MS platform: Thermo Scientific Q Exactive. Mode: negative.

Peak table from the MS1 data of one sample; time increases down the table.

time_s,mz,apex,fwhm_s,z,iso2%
613,157.872,7.4e4,36,-,-
613,274.096,6.6e4,10,-,-
613,171.831,6.5e4,14,-,-
613,225.169,6.4e4,28,-,-
613,251.161,5.2e4,6,-,-
615,336.148,2.7e5,18,1,-
615,430.223,2.6e5,11,1,-
615,317.139,2.4e5,15,-,-
615,147.946,2.2e5,67,-,-
615,155.874,1.7e5,59,-,-
615,236.105,1.7e5,17,-,-
615,227.075,1.6e5,14,-,-
615,512.226,1.0e5,6,-,-
615,251.111,9.7e4,14,-,-
615,137.024,8.5e4,154,-,-
615,448.196,8.2e4,8,-,-
615,227.057,8.1e4,7,-,-
615,335.105,7.7e4,8,-,-
615,227.986,7.3e4,6,-,-
615,304.052,6.2e4,8,-,-
615,382.117,6.2e4,7,-,-
616,188.046,3.6e5,18,-,-
616,137.035,3.4e5,17,-,-
616,169.833,2.2e5,12,-,-
616,215.065,2.0e5,18,-,-
616,414.246,1.8e5,10,-,-
616,299.138,1.2e5,11,-,-
616,323.156,1.1e5,12,-,-
616,221.154,1.1e5,22,-,-
616,252.083,9.6e4,22,-,-
616,308.045,8.9e4,17,-,-
616,425.176,6.4e4,10,-,-
616,159.023,6.1e4,8,-,-
616,284.153,4.4e4,8,-,-
617,285.157,4.2e5,15,1,-
617,343.172,3.7e5,14,-,-
617,170.080,3.1e5,17,-,-
617,219.020,2.4e5,12,-,-
617,167.836,2.3e5,14,-,-
617,233.057,2.0e5,18,-,-
617,269.122,2.0e5,17,-,-
617,204.055,1.9e5,21,-,-
617,150.056,1.8e5,27,-,-
617,143.071,1.4e5,341,-,-
617,228.072,1.4e5,11,-,-
617,114.019,9.9e4,78,-,-
617,192.105,8.3e4,6,-,-
617,379.118,8.1e4,10,-,-
617,423.286,7.8e4,12,-,-
617,370.080,7.0e4,36,-,-
617,352.213,6.9e4,15,-,-
617,126.056,6.4e4,17,-,-
617,138.056,5.7e4,19,-,-
617,345.170,5.6e4,12,-,-
617,166.064,4.2e4,21,-,-
619,117.019,4.0e5,58,-,-
619,227.078,2.2e5,15,-,-
619,77.015,2.0e5,34,-,-
619,377.122,1.6e5,14,-,-
619,224.803,1.6e5,18,-,-
619,365.167,1.3e5,12,-,-
619,214.070,1.1e5,21,-,-
619,265.075,1.0e5,32,-,-
619,441.153,1.0e5,17,-,-
619,221.018,9.3e4,14,-,-
619,99.009,8.1e4,49,-,-
619,294.093,7.9e4,24,-,-
619,399.142,7.6e4,14,-,-
619,212.835,7.6e4,17,-,-
619,221.800,7.4e4,13,-,-
619,355.093,6.7e4,17,-,-
619,173.957,6.5e4,14,-,-
619,108.937,6.5e4,22,-,-
619,123.858,5.1e4,32,-,-
620,146.046,3.1e5,11,-,-
620,246.066,2.7e5,21,-,-
620,130.066,2.4e5,11,-,-
620,130.061,1.7e5,15,-,-
620,93.046,1.7e5,17,-,-
620,130.051,1.5e5,15,-,-
620,130.112,9.1e4,12,-,-
620,129.993,8.3e4,7,-,-
620,223.798,7.4e4,13,-,-
620,180.037,6.3e4,27,-,-
620,126.020,5.3e4,31,-,-
620,548.015,5.1e4,17,-,-
620,125.097,5.0e4,20,-,-
620,159.102,4.7e4,17,-,-
622,116.934,3.5e5,31,-,-
622,116.972,2.6e5,93,-,-
622,146.908,2.2e5,59,-,-
622,151.040,1.2e5,109,-,-
622,130.120,9.8e4,14,-,-
622,116.043,6.6e4,63,-,-
622,180.926,6.0e4,8,-,-
622,134.024,5.4e4,20,-,-
622,168.030,4.8e4,27,-,-
622,222.937,4.6e4,35,-,-
622,138.860,4.4e4,13,-,-
623,130.104,3.4e5,15,-,-
623,128.072,3.2e5,23,-,-
623,130.071,2.7e5,11,-,-
623,148.906,1.1e5,25,-,-
623,102.019,9.9e4,13,-,-
623,150.002,9.2e4,124,-,-
623,149.944,9.2e4,47,-,-
623,235.181,8.7e4,14,-,-
623,100.004,6.7e4,85,-,-
623,354.102,6.6e4,27,-,-
623,216.051,4.9e4,8,-,-
623,327.181,4.5e4,29,-,-
623,120.987,4.3e4,74,-,-
623,193.108,4.3e4,14,-,-
623,118.051,4.3e4,45,-,-
623,168.914,4.3e4,17,-,-
623,155.071,4.2e4,11,-,-
624,74.024,1.5e5,35,-,-
624,118.969,1.1e5,90,-,-
624,120.020,8.7e4,13,-,-
624,150.948,8.5e4,21,-,-
626,145.040,4.6e4,14,-,-
627,122.025,6.6e4,15,-,-
627,152.035,6.5e4,86,-,-
627,101.981,6.0e4,58,-,-
627,282.156,5.9e4,7,-,-
627,198.954,5.3e4,31,-,-
629,90.971,1.1e5,41,-,-
629,153.922,4.9e4,24,-,-
630,199.055,3.3e5,24,-,-
630,286.079,1.6e5,11,-,-
630,279.138,5.5e4,8,-,-
630,131.994,5.5e4,14,-,-
631,147.986,2.9e5,23,-,-
631,175.984,2.9e5,44,-,-
631,151.061,2.0e5,13,-,-
631,244.031,1.3e5,13,-,-
631,301.120,1.1e5,11,-,-
631,144.066,5.0e4,26,-,-
634,188.036,1.2e5,30,-,-
634,264.022,8.4e4,42,-,-
634,131.071,7.2e4,119,-,-
636,149.043,1.9e5,24,-,-
636,100.040,1.6e5,24,-,-
636,306.033,1.4e5,14,-,-
636,290.055,9.8e4,44,-,-
636,144.030,8.1e4,26,-,-
636,122.025,4.5e4,7,-,-
637,319.077,9.7e4,27,-,-
637,141.070,9.0e4,14,-,-
640,222.012,1.0e5,38,-,-
640,123.989,9.3e4,75,-,-
641,130.040,4.0e5,9,-,-
644,181.009,1.4e5,59,-,-
644,232.026,5.5e4,32,-,-
646,135.895,5.7e4,41,-,-
647,206.002,1.8e5,41,-,-
647,207.999,5.4e4,41,-,-
649,332.145,3.6e5,29,1,-
649,233.021,1.8e5,39,-,-
649,270.039,5.6e4,41,-,-
650,136.892,1.5e5,42,-,-
651,130.134,2.3e5,7,-,-
651,147.987,1.0e5,7,-,-
653,176.093,4.9e4,13,-,-
654,77.015,1.0e5,18,-,-
659,204.970,5.7e4,56,-,-
660,346.025,4.8e4,45,-,-
662,105.989,4.4e5,105,-,-
665,143.991,1.2e5,80,-,-
666,223.020,9.8e4,54,-,-
666,381.009,4.2e4,22,-,-
672,256.996,1.2e5,25,-,-
678,130.135,1.2e5,15,-,-
678,77.015,1.0e5,13,-,-
678,147.022,5.9e4,27,-,-
679,179.989,2.3e5,7,-,-
679,284.052,1.2e5,37,-,-
681,141.071,1.0e5,15,-,-
682,119.050,3.5e5,26,1,-
682,405.104,1.7e5,19,-,-
682,361.141,1.7e5,13,1,-
682,216.043,9.4e4,14,-,-
682,441.081,7.8e4,14,-,-
682,586.178,6.8e4,13,-,-
682,148.970,6.0e4,23,-,-
682,211.883,4.9e4,60,-,-
682,356.029,4.7e4,22,-,-
682,468.100,4.6e4,14,-,-
682,162.940,4.3e4,20,-,-
684,238.025,4.1e5,20,1,29
684,93.034,2.5e5,31,-,-
684,181.064,1.3e5,26,-,-
684,278.035,1.3e5,23,-,-
684,140.963,1.2e5,17,-,-
684,276.054,1.1e5,20,-,-
684,580.161,8.0e4,11,1,-
684,216.900,7.9e4,23,-,-
684,399.096,7.3e4,14,-,-
684,248.973,5.6e4,116,-,-
684,202.987,4.9e4,33,-,-
